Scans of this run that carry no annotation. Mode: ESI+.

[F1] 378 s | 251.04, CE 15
236.17 (10), 234.97 (36), 232.86 (16), 217.10 (25), 212.99 (19), 210.93 (9), 201.95 (26), 196.03 (16), 194.98 (7), 175.95 (7), 172.96 (7), 167.93 (8), 165.05 (62), 159.03 (100), 158.10 (24), 151.02 (19), 124.91 (22), 120.05 (25), 70.71 (12)

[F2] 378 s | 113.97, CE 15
77.01 (100)

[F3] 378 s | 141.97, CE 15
128.07 (51), 114.16 (22), 103.96 (28), 102.05 (100), 102.02 (67), 100.96 (22)

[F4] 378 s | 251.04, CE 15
225.88 (33), 213.91 (67), 197.01 (26), 196.98 (50), 194.00 (100), 193.97 (38), 169.98 (33), 169.94 (100), 168.92 (28), 166.96 (84), 154.92 (60), 149.92 (43), 141.97 (55), 133.92 (45), 133.09 (86), 127.00 (36), 115.06 (28), 94.27 (45), 91.06 (53)

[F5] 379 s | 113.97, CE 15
109.74 (29), 103.36 (52), 101.64 (34), 99.13 (40), 96.09 (46), 92.53 (100), 90.39 (54), 89.12 (19), 86.99 (17), 85.12 (63), 80.97 (41), 79.72 (87), 77.53 (52), 77.05 (30), 74.35 (59), 74.30 (36), 71.99 (54), 68.43 (71), 67.08 (44), 66.93 (68), 64.33 (37), 57.25 (27), 55.21 (72), 54.89 (21), 53.77 (29), 51.81 (41), 50.97 (16), 50.08 (21)

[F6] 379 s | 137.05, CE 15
133.31 (94), 124.03 (100), 123.69 (30), 101.09 (64), 100.29 (21), 98.98 (31), 56.97 (22)

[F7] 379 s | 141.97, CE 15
80.19 (94), 74.77 (88), 65.26 (100)

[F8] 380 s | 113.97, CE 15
106.76 (100), 93.35 (83)

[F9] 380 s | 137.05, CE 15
135.55 (34), 121.09 (74), 98.97 (76), 85.00 (98), 80.05 (57), 50.72 (100)

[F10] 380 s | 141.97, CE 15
117.07 (31), 115.06 (18), 104.02 (68), 102.02 (33), 60.02 (100)

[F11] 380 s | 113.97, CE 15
112.02 (10), 103.91 (38), 94.61 (18), 94.01 (17), 88.71 (11), 86.18 (53), 84.93 (13), 83.11 (6), 79.04 (32), 77.91 (13), 76.86 (22), 74.76 (58), 74.42 (100), 73.09 (12), 67.73 (24), 66.63 (46), 63.45 (12), 62.06 (30), 61.62 (27), 61.20 (48), 60.54 (24), 59.13 (24), 57.20 (26), 55.97 (28), 51.82 (48), 51.00 (9), 50.08 (23)

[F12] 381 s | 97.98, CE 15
68.33 (100), 65.98 (70)

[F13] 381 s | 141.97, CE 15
137.05 (49), 130.09 (39), 104.02 (100), 104.01 (24), 101.97 (73), 87.73 (77)

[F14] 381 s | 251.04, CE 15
251.14 (34), 251.11 (21), 210.95 (32), 209.96 (13), 203.17 (29), 195.12 (37), 195.06 (19), 194.92 (19), 192.99 (20), 192.94 (17), 191.95 (15), 189.93 (16), 172.95 (12), 167.93 (100), 166.93 (18), 153.08 (15), 150.92 (17), 137.63 (82), 133.92 (13), 133.89 (16), 132.07 (16), 126.94 (13), 124.26 (36), 107.24 (10), 107.08 (31), 84.97 (13), 65.04 (21), 62.57 (16)

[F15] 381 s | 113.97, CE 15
92.94 (100)

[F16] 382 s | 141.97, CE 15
142.08 (100), 135.11 (60), 104.02 (99)

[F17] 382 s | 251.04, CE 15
235.13 (16), 215.63 (72), 196.24 (16), 194.12 (23), 179.30 (37), 177.10 (42), 172.95 (100), 171.53 (35), 171.10 (20), 161.01 (48), 152.04 (73), 149.92 (23), 146.97 (39), 145.09 (28), 134.92 (24), 129.96 (17), 123.90 (28), 121.96 (30), 98.33 (16)

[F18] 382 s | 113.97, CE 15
110.05 (50), 104.12 (16), 99.26 (58), 97.93 (100), 96.14 (35), 93.92 (18), 92.42 (31), 92.08 (24), 90.74 (30), 88.73 (38), 75.63 (35), 75.48 (43), 74.67 (43), 71.54 (34), 68.05 (67), 65.63 (27), 65.02 (46), 64.63 (48), 63.23 (38), 56.04 (28), 55.88 (76), 54.47 (41), 54.06 (12), 53.04 (20), 52.42 (42), 51.61 (36), 51.07 (11)

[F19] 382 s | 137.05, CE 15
129.62 (61), 127.04 (100), 124.35 (48), 124.03 (91), 115.06 (88), 108.34 (37), 106.02 (29)

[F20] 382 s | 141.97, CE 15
117.00 (73), 115.06 (100), 104.02 (21), 100.96 (41), 97.97 (29), 62.93 (37)

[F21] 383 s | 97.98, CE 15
57.84 (100)

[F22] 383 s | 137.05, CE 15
121.08 (100), 96.97 (66), 74.18 (75)

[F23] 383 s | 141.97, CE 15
133.98 (36), 128.07 (72), 126.62 (36), 97.13 (100)

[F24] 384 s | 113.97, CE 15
111.11 (47), 101.62 (29), 99.37 (67), 97.96 (41), 95.93 (18), 94.22 (22), 87.44 (41), 86.68 (16), 82.86 (24), 81.67 (16), 80.07 (14), 76.51 (19), 65.58 (21), 60.96 (100), 56.84 (24), 56.70 (34), 55.01 (12), 54.30 (33), 53.98 (15), 53.21 (18), 53.05 (63), 50.62 (21), 50.49 (19), 50.38 (18)

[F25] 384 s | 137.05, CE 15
124.03 (83), 123.93 (100), 106.02 (28), 99.94 (52), 98.98 (30), 96.97 (89), 53.96 (20)

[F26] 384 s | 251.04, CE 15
195.04 (46), 191.02 (79), 184.15 (100), 181.04 (39), 177.96 (31), 175.14 (24), 172.88 (59), 163.99 (20), 161.43 (20), 155.90 (32), 150.06 (49), 147.09 (48), 143.09 (80), 135.11 (41), 133.11 (86), 128.92 (99), 126.94 (27), 120.06 (93), 115.06 (54)

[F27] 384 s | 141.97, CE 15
60.99 (100), 59.68 (25)

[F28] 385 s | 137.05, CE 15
98.97 (95), 96.02 (19), 91.06 (25), 84.01 (100), 80.69 (51), 57.94 (33)

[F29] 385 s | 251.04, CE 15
251.04 (24), 214.10 (22), 196.96 (30), 194.07 (45), 194.00 (18), 190.96 (16), 171.99 (41), 168.07 (12), 162.96 (45), 162.12 (43), 157.10 (17), 151.02 (25), 150.11 (100), 145.01 (16), 139.93 (15), 139.00 (39), 132.91 (66), 125.80 (12), 121.03 (27), 83.96 (15), 77.01 (23)

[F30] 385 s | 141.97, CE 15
138.58 (72), 111.01 (79), 84.50 (100), 54.00 (97)

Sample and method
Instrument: Waters SYNAPT G2-S
